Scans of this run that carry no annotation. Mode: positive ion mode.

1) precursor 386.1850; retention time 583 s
330.1548	100.00
182.0945	90.00
283.1490	75.00
101.0743	71.68
239.1838	68.32
171.0347	63.32
270.1383	63.32
268.1304	60.00
211.1542	58.32
370.2585	56.68
223.0129	55.00
226.0816	51.68
115.9627	50.00
156.9801	48.32
256.0809	46.68
257.1224	45.00
343.1730	45.00
349.1822	43.32
257.1111	40.00
305.2272	40.00
315.0266	40.00
254.0369	38.34

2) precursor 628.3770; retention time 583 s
267.1151	100.00
613.7070	57.49

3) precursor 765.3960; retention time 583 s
405.1862	100.00
289.1012	66.99
725.3612	31.27
331.1147	21.97
289.1136	14.77
406.2034	11.49
289.1308	6.81
290.1034	6.43
133.0835	5.19
290.1154	5.01
257.0400	4.83
383.2155	4.83
617.2338	4.24
303.1202	4.20
691.2934	4.05
405.2207	3.91
383.2309	3.83
725.5164	3.75
726.3588	3.58
603.3124	3.16
691.3106	3.16
691.3447	3.16

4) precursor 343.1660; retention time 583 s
233.0728	100.00
137.0595	37.75
205.0925	35.46
321.1830	31.83
240.1174	30.56
321.1943	27.25
189.0393	26.23
277.0980	22.91
152.0525	21.55
299.1605	20.73
91.0595	16.64
277.1121	16.10
118.0801	15.28
87.0322	14.73
226.1007	14.19
198.0876	13.92
259.0990	13.64
175.0736	13.10
189.0525	12.43
154.0076	12.28
227.1041	12.28
183.0368	11.46

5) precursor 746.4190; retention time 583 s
384.2074	100.00
385.2115	99.32
383.2098	67.77
386.2160	53.91
383.1940	22.22
387.1351	13.70
387.1497	10.54
399.1766	5.04
386.1890	2.04

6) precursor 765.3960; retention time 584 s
405.1862	100.00
289.1044	57.03
303.1219	19.24
383.2064	12.02
691.3112	10.81
725.3665	9.91
406.1852	9.13
119.0437	8.05
331.1122	7.17
726.3633	6.73
331.1281	6.29
725.3388	5.70
669.2992	4.97
290.1187	4.80
257.0380	4.47
749.4808	3.70
290.1008	3.14
561.2552	2.43
383.1909	2.32
581.0994	2.32
575.2365	2.21
703.3618	2.15

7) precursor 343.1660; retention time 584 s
233.0705	100.00
259.0828	35.12
277.0952	26.69
189.0498	24.05
152.0621	23.80
161.0619	16.83
218.0993	16.83
321.1819	16.83
145.0203	15.09
321.6812	14.62
143.0227	13.94
196.0859	13.69
189.0381	13.48
145.0562	12.70
174.0715	12.41
160.0597	11.73
227.0979	11.22
240.1158	11.05
183.0798	10.90
130.0448	10.88
145.0132	10.54
57.0693	10.27

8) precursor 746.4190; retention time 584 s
384.2072	100.00
385.2086	91.85
383.2056	77.25
386.2132	53.71
387.1387	10.58
387.2155	5.48
399.1739	5.04
746.4294	4.91
534.4225	4.10
387.1554	3.70
387.1272	3.34
339.1471	2.71
388.1454	2.71
399.1573	2.43

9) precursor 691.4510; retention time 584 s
277.2178	100.00
133.0872	87.55
89.0600	44.58
133.0811	38.23
233.1929	35.74
177.1107	21.94
87.0432	19.36
321.2465	18.71
121.0682	17.74
175.0974	15.87
131.0699	14.93
259.2061	11.01
177.1176	10.94
211.1363	10.78
278.2222	9.75
255.1587	9.19
165.0890	8.42
193.1309	8.35
579.3428	7.46
147.0818	7.39
167.1052	7.32
175.0904	7.14

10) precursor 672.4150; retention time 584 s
571.2877	100.00
197.1219	83.06
383.2046	77.99

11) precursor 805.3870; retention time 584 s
643.3026	100.00
685.3115	38.84
644.3027	25.98
611.2319	12.85
686.3112	12.33
611.2535	10.14
445.1790	6.75
759.3818	5.44
685.3495	4.11
686.3391	3.74
399.1736	3.26
383.2221	2.68
657.3041	2.60
453.1496	2.32

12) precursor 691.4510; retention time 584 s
133.0864	100.00
277.2183	82.71
177.1138	36.04
89.0605	29.61
233.1906	20.87
321.2460	14.37
278.2212	12.84
165.0911	10.72
131.0676	9.44
121.0647	9.17
147.0818	9.11
259.2062	8.94
87.0440	6.82
191.1068	5.96
303.2309	5.52
193.1262	5.29
275.2382	5.29
278.2307	4.57
211.1382	4.55
217.1265	4.44
167.1095	4.11
279.1629	3.99

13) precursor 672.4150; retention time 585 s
607.3795	100.00
344.3962	64.26
237.1401	59.97
445.1879	58.57
480.2747	55.69
630.8796	47.12
400.7245	45.68

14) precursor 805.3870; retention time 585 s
643.3028	100.00
644.3058	56.20
685.3127	50.98
686.3104	19.93
611.2372	17.50
569.2308	8.39
495.1649	8.30
657.3329	7.61
570.2191	6.59
445.1682	6.41
399.1783	5.77
537.1698	5.56
453.1414	4.88
765.3336	4.62
731.4523	4.45
759.4001	4.02
760.3860	4.02
658.3341	3.76
669.4293	3.76
599.0383	3.51
625.3090	3.42
612.2454	3.34

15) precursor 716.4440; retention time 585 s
289.1678	100.00
383.2060	82.82
675.4022	81.19
383.2234	61.18
673.7619	61.18
636.3705	57.66
633.1358	55.30

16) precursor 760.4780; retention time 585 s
760.4820	100.00
399.1771	1.73
400.1706	0.79
629.2407	0.79
400.1835	0.72
719.3441	0.64
399.1964	0.62
401.1788	0.61
395.1707	0.59
483.8332	0.57
353.1601	0.56

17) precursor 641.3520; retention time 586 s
641.3464	100.00
188.1110	33.78
121.1048	26.40
235.0810	23.34
536.0801	23.34
449.8676	20.89
564.3666	20.26
151.1140	18.43
99.0417	17.20
103.0409	17.20
57.0666	15.97
334.1615	15.97
383.2141	15.36
91.0798	14.74
189.0088	14.74
324.1675	14.74
589.3449	14.74
140.0837	13.51
145.0827	12.90
407.1962	12.90
434.1901	12.90
521.2908	12.90

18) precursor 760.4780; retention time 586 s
760.4808	100.00
693.3195	0.87
400.1835	0.84
399.1921	0.81
364.3386	0.68
621.1448	0.68
479.1367	0.64
590.2646	0.58

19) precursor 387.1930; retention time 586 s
365.2069	100.00
271.1326	43.41
365.7066	42.22
163.1237	37.45
259.0866	30.63
196.0882	28.52
204.0860	26.75
161.0605	22.55
277.1077	21.70
189.0517	19.57
175.0764	19.16
262.1225	19.16
321.1851	18.69
182.0805	18.29
183.0744	18.29
343.1869	18.29
345.2758	18.29
145.0170	17.88
145.0501	17.45
365.1483	17.45
174.0704	17.03
225.1928	16.60

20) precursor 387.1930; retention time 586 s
365.2109	100.00
365.1967	79.18
365.7060	62.29
305.9039	52.02
231.2209	44.16
365.7244	44.16
189.0424	37.49
321.1340	36.28
240.1141	35.89
218.1026	32.66
365.2235	32.49
271.1264	32.15
145.0482	30.25
149.0968	29.04
167.1171	27.22
174.0676	26.61
235.0893	26.01
121.0659	24.80
265.2074	24.80
277.1093	24.80
182.0673	23.58
288.1944	23.58

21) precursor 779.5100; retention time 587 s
133.0866	100.00
277.2173	66.65
177.1127	57.57
89.0601	43.63
233.1926	23.62
131.0775	20.86
321.2432	19.81
87.0459	19.78
131.0679	15.26
175.0971	14.15
259.2109	12.26
278.2159	10.45
309.1868	9.52
321.2553	9.10
265.1668	8.90
667.3883	8.85
221.1356	8.52
322.2460	8.52
191.1139	8.40
779.5009	7.68
171.1031	7.28
117.0900	6.29

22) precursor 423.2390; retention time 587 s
383.2049	100.00
327.1548	16.46
407.2108	15.16
267.1236	10.21
149.0571	8.38
240.2422	8.38
207.0703	8.07
337.2211	8.07
295.1655	7.16
263.8060	6.85
163.1128	6.70
159.1148	5.79
342.8775	5.64
277.2199	5.48
407.1969	5.30
383.1769	4.89
136.0595	4.57
109.1034	4.26
220.9338	4.26
275.2357	4.26
326.2103	4.11
99.0460	3.96

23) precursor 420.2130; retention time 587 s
121.0668	100.00
207.0468	72.90
89.0599	56.79
121.0616	55.66
344.2482	49.88
233.1960	42.97
133.0888	40.67
338.3038	35.30
378.2059	34.52
87.0506	31.47
317.3076	31.47
413.1186	30.69
178.0911	25.32
296.8299	24.55
264.2072	23.79
278.2177	23.02
403.3234	23.02
149.1368	22.25
229.1821	22.25
263.2067	22.25
103.0568	20.72
266.0400	20.72

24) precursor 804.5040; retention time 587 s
804.5073	100.00
753.6666	2.70
460.2093	1.22
789.5839	1.22
581.3201	1.19
117.0947	1.06
517.3616	1.06
782.9199	1.06
207.0623	1.02
151.1140	0.92
207.0436	0.89
764.9523	0.86
131.0656	0.82
336.1259	0.82
349.1106	0.79
664.6154	0.79
758.4781	0.79
787.4475	0.79
618.9624	0.73
399.1839	0.69
473.1474	0.69
516.7708	0.69

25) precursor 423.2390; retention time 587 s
383.2069	100.00
407.2072	12.93
89.0625	10.86
188.1038	10.60
303.1366	8.02
327.1501	7.28
233.1936	6.85
165.0938	6.46
121.0646	5.69
179.1486	5.17
221.1346	4.53
197.1386	4.40
144.0765	4.27
351.2072	3.88
236.1651	3.75
281.0515	3.75
402.2420	3.75
135.0496	3.62
199.1194	3.62
340.3181	3.62
107.0907	3.49
172.1350	3.49

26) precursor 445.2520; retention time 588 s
407.2092	100.00
437.2343	30.00
382.1744	29.44
166.0825	26.66
387.2556	25.56
131.0800	25.00
73.0339	23.89
175.1143	23.33
363.1823	22.22
229.1586	21.67
233.1880	21.67
267.2147	20.56
404.2415	20.00
276.1226	18.33
277.1850	18.33
89.0617	16.11
91.0703	15.55
246.1953	15.55
411.2860	15.55
200.1105	14.44
83.0137	13.89
291.1629	13.89

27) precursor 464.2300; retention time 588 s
121.0659	100.00
309.1581	81.63
321.9942	70.93
419.3003	68.24
124.0795	66.89
193.1104	60.23
383.1666	59.39
107.0915	57.54
89.0590	54.85
423.2450	54.85
186.1581	49.50
420.2415	45.49
195.1203	44.15
277.1155	44.15
152.1113	40.14
177.1070	40.01
233.0716	37.45
309.2850	37.45
235.1799	34.79
417.3598	34.79
109.0980	33.45
237.1129	33.45

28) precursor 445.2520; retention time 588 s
89.0589	100.00
445.2481	78.40
210.1096	64.76
133.0863	53.36
149.1090	48.57
233.1955	47.63
323.8163	44.77
405.2357	42.87
301.2202	41.91
131.0740	40.01
254.1342	39.04
57.9495	35.24
362.8440	35.24
400.2439	35.24
188.1024	34.28
135.0845	32.38
243.1178	30.48
263.1964	29.52
141.0703	28.58
337.1624	28.58
412.2419	28.58
405.2830	28.45

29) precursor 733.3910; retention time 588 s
733.3943	100.00
509.2003	4.53
499.1359	3.21
693.3347	2.74
715.3125	2.64
217.1588	2.46
337.1882	2.46
712.4222	2.46
651.4006	2.36
669.2250	2.36
691.3041	2.36
415.8215	2.27
457.9812	2.27
565.9890	2.27
574.1218	2.27
660.3243	2.27
691.6896	2.27
457.3245	2.17
726.4121	2.17
520.2467	2.08
412.1214	1.98
460.0104	1.98

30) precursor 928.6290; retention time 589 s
928.6200	100.00
911.5917	10.86
912.5913	6.51
911.6094	4.87
133.0861	3.85
823.5491	2.83
848.9539	2.74
912.6118	2.74
147.0889	2.58
799.4878	2.21
397.2597	2.17
265.1693	2.01
368.9134	2.01
277.2150	1.69
309.1830	1.60
131.0616	1.56
349.2371	1.56
612.5936	1.56
799.4417	1.47
886.4327	1.31
299.1878	1.23
626.0961	1.19

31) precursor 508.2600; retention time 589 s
277.2171	100.00
464.2484	94.73
486.2742	78.52
486.2579	75.20
133.0800	65.28
219.1852	58.94
467.2619	52.69
467.3145	49.46
425.1578	46.31
89.0567	42.11
267.1346	42.11
426.1392	41.06
467.2815	39.99
149.1016	37.89
464.7582	32.64
233.1990	31.57
247.2490	31.57
211.1018	29.47
442.2420	28.42
446.2352	28.42
475.2994	28.42
243.1845	26.32

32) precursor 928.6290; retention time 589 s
928.6198	100.00
913.7585	11.56
911.5764	5.77
911.6099	5.41
177.1185	5.15
211.1386	2.87
529.3223	2.87
912.6141	2.87
133.0858	2.67
911.6425	2.67
319.2403	2.27
870.1368	2.27
356.2472	2.07
210.1337	1.94
559.3881	1.87
843.3774	1.87
764.8215	1.74
131.0712	1.60
794.3118	1.60
278.2235	1.54
285.1297	1.54
367.1973	1.54

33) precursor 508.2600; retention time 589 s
486.2671	100.00
252.0826	74.80
133.0840	61.13
479.7921	48.93
385.1165	39.58
373.1597	31.67
426.1446	30.93
486.7580	30.93
188.9828	29.49
383.0997	26.61
468.3453	26.61
307.3087	25.90
121.1077	23.74
429.2434	23.74
464.2545	23.74
301.1419	22.30
282.0089	21.58
100.1153	19.42
261.1476	19.42
304.2433	19.42
221.0739	18.70
247.1051	18.70

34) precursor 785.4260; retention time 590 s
785.4258	100.00
614.4658	13.48
698.4176	9.59
479.0739	9.33
471.2819	8.03
473.2317	8.03
673.3047	7.26
580.1047	6.99
703.2465	6.99
461.9227	6.74
173.1332	6.22
569.6010	6.22
469.0915	5.96
529.9413	5.96
750.5007	5.96
259.1063	5.70
493.2388	5.70
608.9567	5.70
744.3557	5.70
768.3674	5.70
407.2608	5.44
145.0805	5.18

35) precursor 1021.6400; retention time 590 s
1021.6282	100.00
363.1466	3.54
944.3318	3.28
929.4572	3.15
946.2496	3.15
704.4294	3.02
984.5580	2.89
958.3896	2.75
1017.8898	2.75
660.2537	2.62
346.2599	2.49
512.3987	2.36
702.8796	2.36
703.4799	2.36
822.4024	2.36
851.9419	2.36
899.7974	2.36

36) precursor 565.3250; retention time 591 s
259.1152	100.00
260.1163	9.63
453.2247	3.79
279.0631	2.23
255.0173	2.08

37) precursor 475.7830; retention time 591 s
449.3223	100.00
392.1492	84.53
303.1616	63.13
458.2790	63.13
208.1719	38.10
295.1628	35.73
195.1359	34.53
435.3036	34.53
121.1074	32.15
393.1546	29.78
448.2331	29.78
143.0147	28.58
153.0908	28.58
389.3306	28.58
415.3187	28.58
261.2431	27.40
388.4559	27.40
395.1053	27.40
430.0606	27.40
235.1722	26.20
351.2650	26.20
374.2045	26.20

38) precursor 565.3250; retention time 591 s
259.1168	100.00
260.1204	6.70
453.2287	4.36

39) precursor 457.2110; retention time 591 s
263.1079	100.00
287.1823	93.43
353.1758	89.50
314.8208	73.68
261.1862	71.05
417.2550	68.41
411.0901	52.64
337.3115	51.34
290.1874	48.70
396.1910	47.36
135.1198	43.43
274.1610	39.48
346.0553	36.84
352.1730	36.84
414.0765	35.52
275.1129	34.20
449.7513	34.20
411.3017	32.91
175.0234	31.59
175.1234	31.59
201.1221	31.59
238.0550	31.59

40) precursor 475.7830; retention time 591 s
430.0931	100.00
434.2722	87.48
389.2149	85.68
332.1950	67.86
163.1151	66.07
394.1587	62.48
193.1262	58.93
339.3045	58.93
417.3063	58.93
133.1122	55.34
164.9278	55.34
174.0728	55.34
441.3485	55.34
378.3617	51.80
147.0018	50.00
223.1347	48.20
390.1957	48.20
436.2838	48.20
376.1939	46.41
415.1595	44.64
149.0262	42.84
253.2030	42.84

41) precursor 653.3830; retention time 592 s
347.1687	100.00
541.2765	12.42
144.0772	8.14
133.0920	5.31
348.1693	5.05
411.1584	4.20
611.2915	4.11
532.2704	3.94
384.1780	3.60
362.2422	3.51
348.1903	3.34
630.6902	3.34
195.0306	3.17
621.0978	3.08
645.4113	2.91
250.1744	2.83
539.2934	2.83
327.1337	2.74
461.3083	2.57
411.1359	2.40
436.9006	2.40
635.3723	2.23

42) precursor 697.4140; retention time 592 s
391.1985	100.00
392.2123	10.91
392.1949	10.56
365.8521	9.05
433.1838	7.55
382.2111	6.41
665.9763	6.23
411.1515	5.66
163.1512	5.47
561.1770	5.28
642.8408	5.28
155.1051	5.09
319.8786	5.09
455.1531	5.09
425.1443	4.90
480.1692	4.90
416.2040	4.72
616.2252	4.72
204.1776	4.53
576.6631	4.53
578.4290	4.53
683.3438	4.53

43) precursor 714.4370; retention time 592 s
691.8641	100.00
363.1330	63.47
429.9816	60.32
407.1933	58.73
297.1177	57.14
633.9958	57.14
426.2630	55.55
474.2534	55.55
609.1208	53.96
515.9146	52.37
671.3641	50.78
575.0824	49.19
669.2876	47.60
686.7402	47.60
478.2898	46.01
597.8270	46.01
463.2570	44.45
655.2708	44.45
410.1460	38.09
601.9078	38.09
615.1707	38.09
232.0966	33.32

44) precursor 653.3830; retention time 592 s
347.1690	100.00
541.2690	7.98
348.1732	5.16
622.4757	3.47
328.2126	3.10
287.1804	2.87
411.1405	2.28
608.3666	2.18

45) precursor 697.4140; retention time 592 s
391.1963	100.00
392.1895	13.63
391.1665	5.22
586.3072	3.93
454.2753	3.53
455.1765	3.37
651.4460	2.65
323.1866	2.48
184.0717	2.24
227.2038	2.11
584.3754	2.08
363.8040	2.00
415.2162	2.00
537.3377	2.00

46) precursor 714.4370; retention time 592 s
408.1872	100.00
121.1056	83.35
692.3397	69.98
407.1591	65.01
681.5208	65.01
657.4103	56.65
692.8492	56.65
626.8017	55.00
323.1828	51.68
349.0191	51.68
441.1346	51.68
393.2245	48.32
584.1401	46.68
687.3029	46.68
400.6801	45.00
542.3672	41.67
669.3216	41.67
678.2104	41.67
336.1982	39.99
402.7857	39.99
115.0756	36.67
586.1585	36.67

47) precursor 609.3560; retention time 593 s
303.1430	100.00
469.3481	24.74
469.3728	8.48
304.1420	6.19
498.2516	3.31
497.2462	3.12
157.0859	2.63
566.2995	2.39

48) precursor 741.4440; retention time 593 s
435.2209	100.00
435.2435	88.91
435.2094	41.01
221.1427	30.78
629.3342	29.57
556.3412	24.74
630.2827	24.14
512.4071	23.53
278.2060	22.93
646.5744	22.93
719.0353	19.92
264.1749	16.90
579.4028	16.90
670.3972	16.90
573.1987	16.29
466.2710	15.69
496.3705	15.09
592.7926	15.09
436.2296	14.48
442.9580	14.48
496.1866	14.48
577.2255	14.48

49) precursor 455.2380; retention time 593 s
455.2437	100.00
330.2176	75.89
352.0990	74.90
327.1472	71.87
437.2568	47.55
415.2223	44.52
180.1848	37.45
204.1886	36.43
321.2845	34.40
373.1864	34.40
225.1430	30.35
339.2343	30.35
107.0879	29.36
133.1084	28.34
363.3116	26.31
408.2330	26.31
144.1598	25.29
264.2430	25.29
373.2310	25.29
119.9623	24.29
228.0771	24.29
357.1924	24.29

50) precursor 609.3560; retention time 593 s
303.1416	100.00
469.3556	22.85
303.1623	12.61
573.2508	8.08
497.2475	5.00
304.1469	4.45
498.2595	4.33
447.2242	4.15
541.2980	3.42
435.2165	3.06
574.3260	2.98
208.1702	2.69
522.7924	2.18
592.2429	2.11
269.1577	2.04
367.1218	2.04

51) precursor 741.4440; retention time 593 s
741.4526	100.00
435.2225	11.64
435.2414	1.85
336.9815	1.39
91.9332	1.23
436.2193	1.08
652.2610	0.88
436.2375	0.75
677.3891	0.75
149.1048	0.68
188.1054	0.64
195.0030	0.62
105.0747	0.59
131.0343	0.57
644.7885	0.57
529.2313	0.55
603.1298	0.55
619.9906	0.55
268.1555	0.53
440.2921	0.53
481.1922	0.53
639.2372	0.53

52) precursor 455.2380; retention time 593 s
340.9261	100.00
147.1192	92.86
225.1250	78.54
371.1570	76.20
207.1727	71.41
171.0740	69.06
187.1526	69.06
353.2161	69.06
128.0698	64.27
149.1383	64.27
231.1013	64.27
395.2219	64.27
409.2700	61.93
149.1008	59.53
388.8144	59.53
438.3617	59.53
275.1893	57.14
158.1137	54.74
237.1084	54.74
197.1310	52.40
309.2972	50.00
373.1570	50.00

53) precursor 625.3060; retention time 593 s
625.3118	100.00
487.0309	30.96
371.1621	29.79
505.8507	25.70
158.0975	22.78
210.0862	22.78
519.4210	22.78
536.2220	22.78
319.1119	21.03
378.3542	19.28
147.1109	17.52
319.1241	17.52
289.1621	15.77
320.0610	15.77
327.1366	15.77
356.2139	15.77
516.0098	15.77
258.1490	15.18
503.0508	15.18
252.2080	14.60
610.3216	14.60
621.0391	14.60

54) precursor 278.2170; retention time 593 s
201.0470	100.00
95.0489	5.52
109.1032	5.01
95.0836	3.49
81.0697	3.02
173.1336	2.93
173.0501	2.61
67.0555	2.48
163.1568	2.26
123.1157	2.03

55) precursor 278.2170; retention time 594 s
201.0464	100.00
173.0528	4.82
95.0883	2.95
95.0509	2.87
135.1177	2.08

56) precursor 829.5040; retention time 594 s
829.5081	100.00
523.2692	11.55
812.3128	5.41
463.3082	2.18
744.3469	1.73
753.9077	1.67
770.9764	1.56
317.0870	1.40
294.3172	1.34
788.9574	1.34
663.5049	1.23
442.1044	1.17
524.2830	1.17
733.5488	1.17
417.1104	1.12
547.1531	1.12
548.2871	1.12
673.3653	1.12
582.1664	1.06
796.8195	1.06
410.4272	1.00
457.2179	1.00

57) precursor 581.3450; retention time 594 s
277.1410	100.00
525.1409	94.01
284.2228	84.99
291.1299	80.06
402.2758	76.04
406.2305	62.02
292.1877	60.01
465.2453	60.01
465.3477	60.01
239.1402	56.03
507.8255	54.02
566.6354	52.01
244.1567	50.00
468.3216	50.00
315.1567	48.03
348.2828	48.03
387.2490	48.03
563.1239	48.03
290.1518	44.01
349.1950	44.01
395.3156	44.01
562.3954	44.01

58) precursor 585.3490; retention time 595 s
228.2182	100.00
422.8433	56.66
567.3746	50.84
493.3389	47.50
539.2462	39.17
335.2180	37.52
134.0917	35.01
513.3214	34.17
271.1649	33.32
367.7005	33.32
359.2026	30.01
360.2064	22.50
371.1767	22.50
379.1021	22.50
420.7744	22.50
484.2323	22.50
540.2701	22.50
567.4116	22.50
211.0848	21.67
291.1905	21.67
351.0099	21.67
364.2311	21.67

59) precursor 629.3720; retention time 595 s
498.2635	100.00
416.2097	88.70
177.1165	84.91
237.1798	71.71
302.0792	71.71
530.3215	60.36
557.7990	50.95
226.1376	49.05
593.3561	49.05
398.7323	45.27
415.3614	45.27
587.2857	45.27
225.1241	43.40
594.2493	43.40
89.0656	41.51
404.2395	41.51
481.7940	41.51
371.1610	39.62
585.1518	39.62
612.3755	39.62
105.0666	37.72
194.8502	37.72

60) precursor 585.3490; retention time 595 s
89.0636	100.00
288.9320	81.16
360.2081	81.16
497.3148	81.16
117.9658	79.24
133.0893	75.49
384.3817	75.49
105.0698	69.82
266.9551	62.28
177.1189	60.36
438.0352	58.48
97.0683	56.61
330.1925	56.61
547.4561	54.73
459.3372	52.81
225.1425	50.94
356.8344	49.06
544.0941	49.06
568.4763	49.06
96.0926	47.19
429.3272	47.19
371.1577	45.27

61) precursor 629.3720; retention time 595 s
579.7323	100.00
210.1238	35.13
470.3132	29.73
572.3167	29.73
508.2996	27.03
133.0821	24.32
131.0814	22.30
133.0953	22.30
421.1942	22.30
135.1238	20.95
105.0697	20.27
301.0835	20.27
296.3431	19.60
367.2034	19.60
457.4976	19.60
366.2533	18.92
556.1987	18.92
504.2294	18.24
321.2729	17.57
337.1704	17.57
611.3608	17.57
503.2718	16.89

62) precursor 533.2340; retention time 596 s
504.8410	100.00
504.7854	86.76
459.3810	46.89
368.2651	39.83
473.3076	39.83
365.1378	36.29
453.2749	35.40
472.2833	30.08
356.2529	29.20
325.1860	27.44
500.8142	25.67
267.2555	22.12
344.7351	22.12
504.2646	22.12
435.1320	21.24
507.2717	21.24
521.2557	21.24
313.1207	20.35
385.1653	19.46
209.0493	18.58
447.2760	18.58
473.2587	18.58

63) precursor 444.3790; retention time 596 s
311.2959	100.00
312.3022	19.91
325.3051	2.67
294.1880	2.38
97.0469	2.05
259.1482	2.05

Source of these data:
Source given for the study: cover crops
Preparation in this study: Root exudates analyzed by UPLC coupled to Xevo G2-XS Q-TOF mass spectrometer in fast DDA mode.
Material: root exudate
Project: CoverCrop RootExudates LCMS/MS DDA
Keywords: cover crops
